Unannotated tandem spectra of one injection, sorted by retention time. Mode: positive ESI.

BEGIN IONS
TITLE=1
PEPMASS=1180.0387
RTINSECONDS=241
89.886 15
147.998 18
256.976 16
258.846 24
259.057 100
259.133 22
260.019 30
260.056 57
261.054 16
263.026 21
283.145 28
301.115 15
338.136 24
353.873 23
460.212 15
508.181 14
555.601 22
638.175 29
671.534 23
675.951 15
713.117 24
717.850 15
788.805 26
813.536 14
830.243 36
846.252 25
849.312 14
943.960 85
943.979 24
944.005 52
980.776 15
982.921 17
984.507 21
1035.672 16
1040.906 16
1063.899 22
END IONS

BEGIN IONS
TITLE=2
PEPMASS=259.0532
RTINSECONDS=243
114.951 32
121.037 34
132.960 26
133.028 100
139.004 27
149.023 25
161.039 44
166.994 32
167.030 23
167.091 37
170.089 18
171.080 29
171.111 44
198.121 20
200.912 31
212.985 19
214.117 30
233.935 20
235.945 27
256.208 37
256.992 26
END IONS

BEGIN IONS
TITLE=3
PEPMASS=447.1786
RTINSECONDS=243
113.109 100
114.110 20
139.137 21
141.138 63
142.147 21
156.996 18
181.075 24
201.921 21
202.113 21
208.878 29
210.029 18
212.056 19
212.985 24
213.119 21
222.955 27
225.055 20
240.071 25
242.056 19
249.077 28
255.924 19
263.010 19
267.984 28
292.921 26
300.194 20
306.050 32
313.040 20
313.096 19
319.064 38
320.062 22
321.063 22
323.203 19
324.210 25
338.158 19
385.883 21
402.143 30
425.405 19
END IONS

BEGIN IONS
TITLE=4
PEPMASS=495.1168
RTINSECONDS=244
96.933 24
145.097 34
148.998 46
169.047 34
202.107 40
220.942 12
223.083 31
230.190 17
232.743 10
241.100 27
254.151 29
259.054 100
259.125 49
260.061 83
261.057 35
274.040 30
309.213 43
350.210 43
350.415 32
352.848 25
356.037 26
368.886 37
369.923 34
387.052 25
400.218 19
445.241 30
END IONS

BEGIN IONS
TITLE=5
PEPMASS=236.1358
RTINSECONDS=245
84.902 18
85.965 24
91.054 25
96.917 19
117.072 25
119.870 18
123.018 24
124.104 24
125.093 30
130.996 28
136.051 91
138.049 19
142.120 100
143.120 20
144.133 23
149.020 20
154.990 18
168.983 22
END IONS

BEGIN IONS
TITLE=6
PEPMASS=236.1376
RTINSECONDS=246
46.015 27
93.034 38
95.073 23
106.038 28
123.009 24
123.115 36
124.116 32
133.100 34
136.056 55
138.049 24
141.064 34
142.121 100
144.157 28
149.024 30
152.030 23
158.920 13
159.935 11
173.022 9
219.073 11
223.137 27
230.925 24
END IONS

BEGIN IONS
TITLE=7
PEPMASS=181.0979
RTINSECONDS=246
97.961 19
115.054 20
119.094 22
119.890 7
120.086 24
140.057 20
141.067 49
143.086 14
150.034 2
156.062 14
164.063 21
164.986 5
165.070 100
165.180 10
166.074 97
167.074 17
167.094 17
178.088 23
181.098 23
END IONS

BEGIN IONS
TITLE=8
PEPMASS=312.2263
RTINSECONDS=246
98.096 92
145.054 61
153.024 39
154.987 33
159.075 37
166.082 36
167.081 39
170.050 64
177.841 37
181.164 37
183.114 47
184.110 44
185.116 100
186.118 46
186.915 38
196.111 47
198.126 93
198.900 47
202.096 35
202.994 37
212.145 79
213.147 89
214.073 49
214.117 41
216.122 35
224.912 41
227.111 40
228.232 48
240.167 91
246.899 36
254.189 47
268.211 81
280.149 45
295.194 35
295.221 64
296.310 37
END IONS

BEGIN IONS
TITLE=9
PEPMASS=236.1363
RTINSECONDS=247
55.920 18
97.990 22
124.118 23
129.069 21
136.050 48
137.057 22
138.051 18
142.123 100
149.029 7
157.973 17
162.054 18
166.038 30
166.937 29
166.986 12
194.090 23
216.934 16
END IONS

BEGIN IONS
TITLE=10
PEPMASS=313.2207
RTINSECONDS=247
98.099 56
113.058 39
126.008 39
132.080 41
135.126 31
144.906 27
152.063 37
159.073 44
163.102 41
168.959 22
182.099 46
184.111 28
185.122 82
196.117 28
197.094 31
197.119 41
198.130 41
199.139 26
200.949 46
202.107 54
203.948 43
209.099 34
209.782 46
212.148 27
224.042 27
226.153 31
229.132 33
239.056 25
239.111 32
242.143 33
260.056 37
268.202 49
269.206 40
293.156 32
295.198 29
313.221 100
END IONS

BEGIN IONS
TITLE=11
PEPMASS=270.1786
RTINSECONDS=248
54.905 32
60.944 38
105.077 39
116.064 30
123.115 28
129.153 43
133.079 35
138.148 40
141.072 41
144.942 26
145.052 45
148.978 35
162.927 51
165.073 91
166.078 100
167.081 54
168.071 38
168.887 34
176.993 29
177.934 30
178.080 31
179.085 69
180.032 49
181.102 49
182.095 36
184.109 28
185.124 40
200.067 50
202.105 13
209.114 28
211.076 36
226.150 40
228.115 41
239.062 10
245.151 30
254.192 35
END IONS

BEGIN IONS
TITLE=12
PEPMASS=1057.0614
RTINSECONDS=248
107.963 53
133.988 34
136.075 29
137.074 30
138.050 29
213.148 21
406.294 33
514.627 15
531.905 11
615.127 15
624.841 23
644.309 16
649.762 26
668.376 15
689.729 21
697.866 26
718.704 8
732.590 19
782.975 14
799.693 19
836.191 17
843.424 13
849.736 18
853.262 12
881.273 21
891.602 16
920.708 11
932.358 8
943.970 100
945.018 10
946.015 16
948.478 4
1006.797 31
END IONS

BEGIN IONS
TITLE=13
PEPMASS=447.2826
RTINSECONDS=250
99.115 14
126.050 3
145.093 3
169.050 15
171.043 10
177.101 11
182.934 14
212.147 10
213.140 5
227.913 6
230.831 3
241.933 14
245.148 14
310.917 10
317.259 6
318.910 8
320.861 10
330.849 12
331.225 3
333.926 13
336.842 13
341.056 6
341.251 8
355.080 13
371.257 13
394.070 11
409.296 11
447.287 100
END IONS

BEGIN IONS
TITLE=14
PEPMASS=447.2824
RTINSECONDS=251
99.041 64
107.963 63
123.087 55
162.076 53
163.036 80
180.837 59
183.146 42
191.184 44
198.121 100
208.950 58
209.042 59
234.182 86
236.108 72
244.964 44
251.164 53
273.164 53
277.086 61
279.031 66
283.313 58
284.185 72
298.177 72
307.260 58
314.842 61
324.221 52
325.175 70
335.178 73
337.010 48
337.075 53
339.305 45
380.852 83
382.831 45
416.934 58
430.986 53
431.184 63
445.284 50
445.733 67
END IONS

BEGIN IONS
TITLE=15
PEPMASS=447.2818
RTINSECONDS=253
108.036 83
116.109 64
145.131 77
149.076 81
160.101 75
164.082 100
189.052 66
217.077 58
218.973 49
228.918 43
237.136 28
246.002 83
249.146 91
276.927 66
284.181 62
299.088 41
323.203 57
324.077 30
325.691 75
330.168 19
330.385 9
338.843 68
353.885 66
363.201 60
370.911 77
382.777 85
394.046 96
423.228 60
425.820 49
442.734 40
445.275 53
END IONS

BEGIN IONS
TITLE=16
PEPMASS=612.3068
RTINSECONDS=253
71.063 14
127.136 9
136.076 9
145.167 8
167.071 10
168.077 11
172.944 13
194.090 8
195.095 11
210.097 14
222.112 8
225.134 9
231.091 13
239.102 11
243.107 8
252.883 11
253.133 27
254.135 8
266.030 8
269.780 8
270.031 9
270.160 100
284.950 8
287.891 11
321.992 11
323.207 10
328.849 9
350.180 13
350.204 13
351.183 8
405.007 8
410.839 9
411.958 9
487.870 8
567.288 9
610.308 13
END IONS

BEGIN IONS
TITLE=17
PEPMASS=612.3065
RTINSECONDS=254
155.079 22
168.084 15
197.103 14
210.100 14
219.280 16
219.840 18
225.142 14
234.103 13
239.038 20
253.139 14
253.165 13
270.159 100
270.199 11
271.165 16
272.175 16
274.953 10
298.813 11
303.174 15
310.117 15
322.210 12
350.166 16
351.997 17
360.003 10
364.314 18
374.847 18
428.836 28
441.307 13
450.934 11
465.063 11
468.809 12
480.984 14
497.328 14
518.753 13
531.520 20
534.916 13
567.293 11
END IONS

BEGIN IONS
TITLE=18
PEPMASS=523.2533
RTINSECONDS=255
91.054 19
104.991 18
150.970 20
185.094 15
202.113 17
221.108 18
226.902 17
230.079 23
233.106 18
235.118 19
245.096 27
256.973 18
262.139 17
270.093 16
273.105 20
287.149 16
287.945 27
288.146 61
306.897 23
314.119 17
316.136 18
331.133 29
332.134 100
333.140 16
347.018 20
359.146 16
363.137 17
366.193 18
374.205 16
378.223 18
379.195 16
422.180 22
423.183 24
465.419 16
467.211 22
485.547 19
END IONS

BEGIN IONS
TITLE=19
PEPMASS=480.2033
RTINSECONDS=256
148.116 35
149.108 17
166.122 21
167.113 18
175.816 15
180.070 15
208.079 18
211.093 15
226.082 16
227.086 15
229.105 13
238.077 13
254.083 13
255.069 18
267.090 18
269.095 24
270.077 15
270.112 15
276.096 17
281.081 15
284.094 13
285.862 14
297.092 17
298.089 24
299.087 29
301.091 22
315.019 21
315.098 100
316.110 33
319.093 14
338.868 16
352.146 18
359.118 36
365.751 16
379.036 14
405.844 16
END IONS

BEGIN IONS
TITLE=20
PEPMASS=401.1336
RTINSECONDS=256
99.002 27
128.092 24
129.071 30
131.089 27
160.033 24
168.027 21
179.960 28
189.035 24
203.073 23
207.101 31
218.088 19
221.045 100
222.041 23
231.006 21
231.991 48
233.011 25
235.054 38
238.048 26
239.102 35
249.118 26
271.038 37
273.031 27
273.044 28
279.061 25
292.237 31
295.200 26
301.136 22
302.097 21
302.194 21
303.212 26
316.094 27
326.846 35
335.149 28
342.222 26
356.112 20
380.254 26
END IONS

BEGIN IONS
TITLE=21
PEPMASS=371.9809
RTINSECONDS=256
95.057 63
121.038 100
122.044 30
123.118 25
129.028 25
145.045 12
150.931 29
152.028 37
157.086 29
159.970 12
162.061 34
162.972 20
163.074 34
164.919 24
176.921 31
178.921 31
185.974 25
186.983 21
194.912 34
197.094 33
204.910 25
208.918 13
236.999 27
247.002 21
249.115 33
249.140 11
260.071 24
261.106 19
277.070 18
301.095 24
307.002 15
307.127 31
312.927 21
369.254 27
END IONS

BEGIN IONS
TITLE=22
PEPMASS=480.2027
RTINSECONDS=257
91.054 24
136.123 19
148.111 32
158.020 16
164.072 20
166.117 15
168.122 16
177.035 17
182.097 15
187.094 17
193.121 21
194.090 17
198.098 19
199.060 18
210.091 32
212.878 17
213.980 16
215.088 17
216.893 21
226.085 44
253.120 17
257.081 20
267.091 19
269.100 31
283.070 27
283.343 17
284.725 18
293.060 22
294.996 16
301.091 31
310.211 18
311.131 18
315.096 100
317.100 17
359.122 50
442.876 19
END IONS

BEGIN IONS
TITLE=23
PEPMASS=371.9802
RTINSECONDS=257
95.053 31
121.002 41
121.044 100
122.042 44
126.057 36
134.932 46
141.053 32
145.052 22
145.107 58
150.093 42
163.143 27
166.000 35
166.082 43
176.919 39
176.958 44
177.947 38
183.036 42
186.021 32
186.048 35
192.922 34
195.101 27
202.099 39
208.932 34
218.908 46
238.115 27
244.910 48
248.986 31
254.922 44
260.177 43
260.916 62
270.856 31
280.082 40
282.121 34
282.914 29
345.044 28
354.881 32
END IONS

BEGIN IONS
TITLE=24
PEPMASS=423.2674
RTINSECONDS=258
102.089 38
121.074 100
121.107 31
122.077 35
123.122 47
151.004 44
186.004 33
190.101 26
202.112 40
214.919 32
231.147 39
232.103 33
233.886 15
242.905 32
251.214 24
254.189 26
255.103 28
269.012 26
270.958 28
274.904 44
318.813 24
321.210 23
331.203 26
358.863 35
366.234 13
403.178 37
END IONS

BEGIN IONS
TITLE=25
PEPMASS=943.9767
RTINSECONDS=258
108.960 45
236.156 26
266.173 17
301.205 13
302.173 49
370.402 36
380.816 45
392.038 27
394.050 38
476.789 37
490.908 28
498.785 46
519.959 33
570.749 38
589.039 24
628.907 36
641.941 32
648.752 29
702.700 35
720.941 48
722.882 49
728.281 54
730.253 21
749.527 48
757.876 21
760.031 28
800.289 21
851.082 65
881.242 37
881.284 18
915.635 37
943.985 100
END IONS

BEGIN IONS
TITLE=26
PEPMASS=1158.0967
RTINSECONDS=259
166.174 14
200.070 16
209.048 10
237.109 100
237.243 11
238.116 38
239.091 14
239.154 12
240.038 10
240.971 12
241.068 17
241.118 16
364.986 13
427.201 10
435.240 15
481.289 13
495.851 10
595.126 14
627.804 12
721.197 9
764.736 12
784.657 12
834.780 9
835.994 19
853.883 9
865.701 16
866.580 11
884.235 14
890.716 13
943.939 10
943.985 24
944.062 10
945.011 10
970.766 11
1003.470 10
1003.615 9
END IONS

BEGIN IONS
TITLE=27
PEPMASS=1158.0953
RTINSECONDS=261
88.054 9
202.090 9
235.117 12
237.108 100
238.110 10
239.087 30
239.197 14
241.131 11
241.165 7
265.102 9
310.134 8
470.987 9
484.105 12
491.221 5
622.728 9
655.965 13
674.011 12
695.837 6
705.245 7
761.607 16
789.727 10
813.831 7
817.862 6
842.018 12
851.866 14
863.916 5
922.882 7
923.039 10
943.992 11
944.992 6
985.519 9
990.680 9
1013.602 5
1027.821 12
1061.938 7
1069.280 7
END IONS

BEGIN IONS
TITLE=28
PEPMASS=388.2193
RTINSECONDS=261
115.049 22
121.070 27
129.067 100
135.044 59
143.095 23
145.070 40
153.069 25
167.053 26
178.081 46
189.021 23
192.996 26
195.880 23
208.088 41
219.100 23
221.096 24
222.112 22
223.117 23
231.088 23
237.108 24
239.099 22
242.115 23
249.055 26
269.086 24
271.072 23
282.141 23
285.172 22
286.137 40
287.097 31
298.118 24
299.153 23
316.143 38
318.156 23
323.217 22
324.213 24
332.243 22
346.150 28
END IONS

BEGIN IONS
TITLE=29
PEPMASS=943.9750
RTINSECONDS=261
237.102 89
261.112 96
274.155 55
285.891 57
293.176 100
306.879 23
435.161 60
459.243 70
476.706 57
487.830 62
537.399 83
550.765 55
555.305 85
569.983 62
596.992 57
605.841 100
607.768 53
650.781 70
655.165 55
658.655 70
662.630 30
688.312 32
695.810 49
696.209 23
699.532 60
711.963 68
728.125 77
743.658 83
787.256 60
796.695 55
835.631 43
884.193 62
901.990 55
END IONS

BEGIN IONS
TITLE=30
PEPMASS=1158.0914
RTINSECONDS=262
140.859 7
156.936 6
197.787 9
221.125 8
227.111 8
236.820 6
237.110 100
238.107 21
239.110 8
239.160 6
239.958 6
240.103 7
240.186 8
247.957 5
349.208 10
529.607 6
538.415 8
616.178 5
623.139 8
652.879 10
685.224 5
687.618 5
748.867 6
760.042 7
776.753 5
798.662 6
823.444 9
859.755 7
866.749 5
897.661 5
943.985 12
945.029 8
947.024 6
954.733 7
1004.580 5
1036.261 8
END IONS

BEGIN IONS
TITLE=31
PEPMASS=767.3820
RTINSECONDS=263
225.127 27
236.159 20
237.109 100
238.115 32
241.097 59
265.926 21
288.350 24
315.160 27
337.006 16
381.741 18
392.751 17
397.876 8
401.820 21
410.843 21
440.918 14
463.004 26
469.847 4
502.111 26
525.999 18
527.201 24
531.785 28
552.781 23
553.268 45
555.728 16
591.030 19
606.650 20
611.705 21
612.769 22
642.471 18
658.936 15
711.040 29
END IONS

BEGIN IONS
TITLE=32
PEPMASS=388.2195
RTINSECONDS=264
85.102 47
107.045 32
121.064 79
127.052 36
129.072 51
136.132 36
143.100 40
145.066 100
146.063 34
165.070 58
166.989 34
171.114 37
173.135 36
192.093 36
194.081 32
199.074 41
207.079 47
208.085 32
209.093 33
209.822 34
215.083 35
221.095 34
223.110 35
224.074 38
237.095 36
244.842 32
270.096 41
271.971 36
274.089 39
278.114 32
283.078 32
301.116 52
312.012 32
316.129 53
343.176 33
365.869 33
END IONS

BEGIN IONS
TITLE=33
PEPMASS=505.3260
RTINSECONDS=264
125.071 11
196.940 10
202.102 13
215.120 17
216.125 11
267.089 16
269.107 10
275.164 11
277.703 11
285.095 10
299.866 17
300.084 11
313.191 12
323.193 8
345.126 6
350.896 14
350.922 14
353.960 13
354.248 6
372.246 14
381.248 13
391.242 12
404.850 13
416.832 12
424.224 15
425.208 10
426.802 10
445.670 5
466.794 9
475.343 13
505.330 100
END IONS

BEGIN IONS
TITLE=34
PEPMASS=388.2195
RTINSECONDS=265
103.054 59
105.069 26
121.064 27
128.065 48
129.068 62
130.070 32
145.066 100
147.097 29
151.055 26
155.060 54
159.078 31
162.934 27
180.096 49
183.078 37
184.133 26
194.073 45
195.078 28
197.066 37
199.067 29
206.074 28
207.080 85
208.085 42
208.976 26
210.069 52
211.076 49
223.076 45
223.111 55
238.092 32
255.103 37
270.103 33
283.132 26
286.096 52
292.890 28
299.104 39
301.115 38
307.340 29
END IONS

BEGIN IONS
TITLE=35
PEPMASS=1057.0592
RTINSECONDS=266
136.073 59
137.081 29
243.930 25
485.981 12
492.802 19
493.566 19
647.075 17
652.295 26
679.775 30
695.821 28
776.909 18
778.641 24
785.644 19
791.490 24
792.056 21
812.844 26
815.200 24
834.596 7
851.895 16
879.908 17
890.211 19
897.417 21
937.159 36
943.885 24
944.001 100
944.075 16
944.984 25
946.449 9
973.968 21
993.922 16
1011.728 19
1033.029 17
END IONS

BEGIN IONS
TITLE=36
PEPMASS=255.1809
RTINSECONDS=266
92.079 25
108.081 25
122.952 21
124.104 40
138.036 27
142.061 38
143.067 27
156.979 28
158.095 40
165.060 38
171.022 21
171.106 29
181.091 31
182.113 29
194.104 33
194.915 35
196.117 29
197.113 25
198.129 25
198.931 21
203.054 33
206.114 44
222.124 27
234.950 33
255.185 100
END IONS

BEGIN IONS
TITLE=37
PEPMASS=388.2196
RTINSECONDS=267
71.958 19
107.049 37
117.063 18
122.068 19
128.058 75
129.072 100
131.058 18
145.064 72
153.189 18
167.090 18
172.096 19
180.059 20
184.083 21
194.074 59
194.099 26
197.057 18
202.079 19
207.077 47
208.083 24
209.094 34
217.069 20
221.109 21
223.083 21
223.111 27
225.093 20
232.091 18
232.142 19
241.178 19
243.868 21
248.117 20
269.091 72
287.141 18
301.128 18
310.864 23
316.145 24
388.225 59
END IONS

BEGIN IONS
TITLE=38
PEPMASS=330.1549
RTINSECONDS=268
133.976 9
135.004 7
142.895 7
145.042 9
146.940 7
155.042 10
156.035 7
163.871 5
165.069 50
165.928 7
166.078 100
167.043 6
167.080 21
171.103 6
174.923 9
183.082 8
193.083 7
199.037 8
200.788 7
201.047 45
202.052 17
202.164 6
203.041 21
203.119 8
204.048 6
228.223 10
230.112 8
231.094 8
233.899 8
243.095 6
251.038 6
251.088 7
284.104 6
306.880 7
320.169 7
328.272 6
END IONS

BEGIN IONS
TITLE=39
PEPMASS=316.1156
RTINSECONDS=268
105.042 38
105.065 29
107.045 32
123.073 27
140.842 37
154.012 59
158.083 25
159.053 34
161.087 32
163.130 34
174.131 31
176.897 30
177.138 26
178.067 26
178.109 34
183.904 26
198.070 37
212.118 26
213.110 32
215.038 31
220.008 31
224.107 42
227.118 30
229.032 26
256.090 27
257.123 25
260.061 100
261.059 24
261.179 25
261.830 28
268.209 27
286.208 27
296.896 28
300.098 23
302.087 24
314.175 34
END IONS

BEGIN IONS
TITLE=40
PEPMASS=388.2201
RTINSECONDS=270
103.053 28
107.051 64
127.055 49
128.062 35
129.067 100
145.065 64
155.060 23
166.119 34
191.083 27
193.095 37
194.073 47
195.076 22
203.085 23
207.078 81
208.087 56
209.095 25
210.068 24
215.085 28
220.086 25
221.099 37
222.103 49
223.076 25
223.104 40
224.076 23
234.100 22
237.085 23
258.099 35
266.095 25
269.097 34
270.102 34
299.100 25
299.163 33
301.120 42
314.130 25
316.146 37
343.166 49
END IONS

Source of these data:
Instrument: maXis
Run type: standard
Dose: 10 µM
Extract: methanol
Dataset: NIH Pharmacologically Active Library
MassIVE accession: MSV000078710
